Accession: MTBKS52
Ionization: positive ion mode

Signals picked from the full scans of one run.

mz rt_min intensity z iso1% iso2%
107.950 19.21 1.4e1 - - -
101.968 19.21 5.1e0 - - -
112.961 19.22 6.1e0 - - -
118.947 19.24 3.0e1 - - -
146.941 19.24 1.5e1 - - -
186.959 19.25 2.8e1 - - -
258.888 19.26 1.8e1 - - -
197.912 19.27 3.0e0 - - -
139.964 19.29 1.7e1 - - -
154.972 19.29 6.1e0 - - -
156.963 19.29 5.1e0 - - -
142.964 19.31 1.6e1 - - -
143.966 19.35 2.6e1 - - -
140.966 19.35 6.1e0 - - -
105.947 19.35 3.0e0 - - -
186.963 19.37 2.6e1 - - -
114.974 19.37 8.1e0 - - -
101.948 19.38 3.6e0 - - -
157.972 19.41 3.0e0 - - -
141.001 19.42 6.1e0 - - -
256.882 19.42 5.1e0 - - -
